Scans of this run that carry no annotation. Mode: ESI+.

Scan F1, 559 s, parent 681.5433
strong (>30%): 679.027 678.528 365.136 679.529 337.107 678.586
medium (5-30%): 680.032 677.958 678.439 115.112

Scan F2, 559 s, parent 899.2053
strong (>30%): 896.680 897.178 897.676 814.577
medium (5-30%): 815.060 117.089 173.153 347.278 175.133 291.216

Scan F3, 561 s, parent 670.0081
strong (>30%): 667.490 666.989 667.992
medium (5-30%): 668.492 173.153

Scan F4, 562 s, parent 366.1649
strong (>30%): 243.098 146.027 151.099 336.895 189.025
medium (5-30%): 214.958

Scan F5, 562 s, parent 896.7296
strong (>30%): 117.089 812.588 814.576 815.068 233.179 365.130 815.584 175.132 221.746 429.288

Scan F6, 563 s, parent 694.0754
strong (>30%): 280.258 692.509 685.009 173.152 115.110 255.238 440.303 669.484 231.197 241.197

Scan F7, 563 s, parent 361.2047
strong (>30%): 163.076 105.033
medium (5-30%): 107.969 106.039 192.947 359.239 184.885 151.096 241.039 164.078

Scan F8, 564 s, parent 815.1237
strong (>30%): 812.597 812.095 813.099
medium (5-30%): 813.597 173.154 811.118

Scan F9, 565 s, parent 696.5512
strong (>30%): 693.534 694.035 694.535 695.029
medium (5-30%): 685.021 115.114 117.092 173.154 686.026 685.520

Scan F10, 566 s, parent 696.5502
strong (>30%): 693.532 694.033 694.537
medium (5-30%): 695.034 173.154 115.111 685.513 231.194 233.175 117.090

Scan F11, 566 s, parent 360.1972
strong (>30%): 163.076
medium (5-30%): 164.079 105.035 107.966 106.040 297.143 328.279
weak (<5%): 190.897 340.040 315.189

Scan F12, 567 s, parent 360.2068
strong (>30%): 163.075
medium (5-30%): 105.034 164.079 358.226 90.976 106.035 107.969 135.000 221.120

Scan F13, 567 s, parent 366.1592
strong (>30%): 151.100 97.103 197.991 325.196 149.128 185.892 109.105

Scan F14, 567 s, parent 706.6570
strong (>30%): 365.136
medium (5-30%): 704.001 227.202 233.174 255.231 704.499 115.109 231.194 283.265 135.120

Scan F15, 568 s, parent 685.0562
strong (>30%): 173.153 231.197 299.238 117.091 356.785 298.740
medium (5-30%): 269.720 289.243 157.124 414.819

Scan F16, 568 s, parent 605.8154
strong (>30%): 603.804 604.128 284.209 600.107 598.788 598.464 600.769 269.719 600.441 272.191

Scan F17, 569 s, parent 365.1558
strong (>30%): 243.103 165.097 298.928 141.108 261.115 126.096 229.152

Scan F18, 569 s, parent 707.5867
strong (>30%): 365.136 704.493 703.995
medium (5-30%): 366.137 705.001 705.508 283.262 116.117 227.205 685.021

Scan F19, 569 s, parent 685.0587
strong (>30%): 173.153 231.197 241.202 117.092 115.111 233.175 298.739
medium (5-30%): 269.718 359.256 243.172

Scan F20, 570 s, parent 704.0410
strong (>30%): 365.136
medium (5-30%): 699.985 700.490 173.152 702.018 115.111 366.142 281.245 701.512 702.174

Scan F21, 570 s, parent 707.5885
strong (>30%): 365.134 703.996 704.497 705.002 366.142 705.495
medium (5-30%): 706.002 677.504 173.158 367.146

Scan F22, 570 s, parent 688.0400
strong (>30%): 685.020 685.520 173.154 231.195 686.022
medium (5-30%): 298.736 115.111 233.174 299.249 117.090

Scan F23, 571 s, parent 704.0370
strong (>30%): 365.138 700.498 699.989
medium (5-30%): 700.993 173.152 701.555 115.109 231.197 695.980 281.240

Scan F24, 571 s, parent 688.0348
strong (>30%): 685.018 685.518 686.024 173.152 269.721
medium (5-30%): 686.515 231.195 115.112 233.175 298.740

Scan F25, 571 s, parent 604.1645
strong (>30%): 599.767 598.120 600.105 598.452 599.464 600.774 598.792 214.152 173.154 600.436

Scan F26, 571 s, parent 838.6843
strong (>30%): 173.156 117.092 587.451 835.721 698.486 137.108 269.247 133.087 309.231 373.201

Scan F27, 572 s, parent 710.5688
strong (>30%): 707.548 708.049 365.138 708.548
medium (5-30%): 366.142 173.156 706.974 707.992 709.048 707.477

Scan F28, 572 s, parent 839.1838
strong (>30%): 173.155 175.132 231.196 117.089 174.155 837.626 589.484 233.177 269.249 115.112

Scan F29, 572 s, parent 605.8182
strong (>30%): 603.800 604.132 600.109 269.716 599.778 117.091 175.131 598.120 603.453 173.156

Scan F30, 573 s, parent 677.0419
strong (>30%): 365.139 337.105
medium (5-30%): 173.153 366.141 117.091 338.108 607.397 115.112 231.194 115.075

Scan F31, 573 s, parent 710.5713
strong (>30%): 708.049 707.546 365.138
medium (5-30%): 708.554 366.138 707.476 551.322 706.976 173.153 706.469

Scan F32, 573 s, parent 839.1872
strong (>30%): 115.110 233.173 830.619 173.153 429.278 117.090 175.133 234.176 830.131 290.243

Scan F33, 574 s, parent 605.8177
strong (>30%): 603.798 604.128 600.112 600.445 598.125 173.155 175.134 601.764 599.770 598.787

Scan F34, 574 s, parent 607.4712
strong (>30%): 605.447 605.781
medium (5-30%): 600.104 599.767 600.438 603.790 604.466 330.238 601.422 243.179

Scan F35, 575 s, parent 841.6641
strong (>30%): 839.140 838.636 839.642
medium (5-30%): 840.141 115.111 173.155 233.175 117.089 231.194 838.284

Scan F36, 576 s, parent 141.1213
strong (>30%): 112.086
medium (5-30%): 98.071 113.090 118.967

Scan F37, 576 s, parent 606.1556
strong (>30%): 598.452 600.104 604.140 599.772 603.795 604.464 600.460 233.172 598.121 173.151

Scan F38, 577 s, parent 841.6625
strong (>30%): 839.136 838.634 839.640
medium (5-30%): 840.141 173.153 115.112 117.092 233.174 231.196
weak (<5%): 289.235

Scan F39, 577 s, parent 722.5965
strong (>30%): 119.084 173.154 233.173 284.271 175.133 115.107 117.091 705.497 716.046 231.191

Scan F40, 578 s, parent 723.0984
strong (>30%): 173.152 721.321 115.111 717.527 283.265 233.175 119.089 117.090 714.047 231.194

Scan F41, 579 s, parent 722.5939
strong (>30%): 173.154 714.038 117.091 714.537 233.172 716.524 231.196 115.111 715.552 715.043

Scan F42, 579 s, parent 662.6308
strong (>30%): 283.263
medium (5-30%): 227.197 117.096 255.232 284.270 281.246 107.968 426.397 241.201 173.156

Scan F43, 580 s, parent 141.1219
strong (>30%): 112.086 98.071
medium (5-30%): 116.973 99.074 139.119

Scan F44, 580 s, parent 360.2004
strong (>30%): 163.076 105.033 164.078
medium (5-30%): 106.035 107.965
weak (<5%): 273.986

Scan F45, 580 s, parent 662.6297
strong (>30%): 283.263
medium (5-30%): 227.199 281.247 284.264 173.152 367.264 600.436 607.387 571.425 233.173

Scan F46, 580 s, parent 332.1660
strong (>30%): 149.059
medium (5-30%): 150.062 105.033 107.968 150.025 106.041 162.907 141.087

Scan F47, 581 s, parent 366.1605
strong (>30%): 179.094 133.085 193.186 165.087 270.947 324.325 347.308 243.100

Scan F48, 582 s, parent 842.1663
strong (>30%): 839.140 839.639 838.635 840.140
medium (5-30%): 173.154 115.111 840.641 231.196 117.091 174.158

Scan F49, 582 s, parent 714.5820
strong (>30%): 173.154 269.720 117.091
medium (5-30%): 231.197 175.136 289.236 298.737 385.809 414.821 115.112

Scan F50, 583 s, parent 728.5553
strong (>30%): 725.532 725.030 726.033
medium (5-30%): 726.534 727.033 173.153

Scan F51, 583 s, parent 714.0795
strong (>30%): 173.154 231.193 327.759 269.718 175.131
medium (5-30%): 233.174 301.218 117.090 115.110 365.790

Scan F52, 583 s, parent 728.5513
strong (>30%): 725.532 725.031 726.033
medium (5-30%): 726.534 115.111 173.153 727.033

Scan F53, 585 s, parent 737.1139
strong (>30%): 735.499 733.013 733.517 734.020 734.525 733.635 735.214 255.228
medium (5-30%): 173.157 714.021

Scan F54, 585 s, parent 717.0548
strong (>30%): 714.541 714.035 715.045 173.154
medium (5-30%): 231.196 289.239 298.736 269.720 115.113 233.176

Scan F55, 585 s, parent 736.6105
strong (>30%): 733.518 734.021 734.522 733.017 734.216
medium (5-30%): 227.205 733.574 735.014 231.198 728.564

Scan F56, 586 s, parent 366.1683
strong (>30%): 243.101 214.962 215.175 244.108 254.879 243.208 257.217

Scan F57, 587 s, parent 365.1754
strong (>30%): 158.960 163.075 129.985 107.036 144.113 226.953
medium (5-30%): 243.096

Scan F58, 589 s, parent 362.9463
strong (>30%): 163.076 158.962 164.080 226.955 165.079
medium (5-30%): 105.030 243.099 361.166

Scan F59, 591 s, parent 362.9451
strong (>30%): 158.965 163.075 164.079 106.037 90.978 226.955
medium (5-30%): 192.945 165.082 218.754 238.236

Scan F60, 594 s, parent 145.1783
strong (>30%): 100.113 121.965
medium (5-30%): 103.956 123.964 118.966 105.954 133.002 130.974 101.966 115.966

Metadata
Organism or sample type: Homo sapiens
Mass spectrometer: maXis
This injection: material: skin swab
Project: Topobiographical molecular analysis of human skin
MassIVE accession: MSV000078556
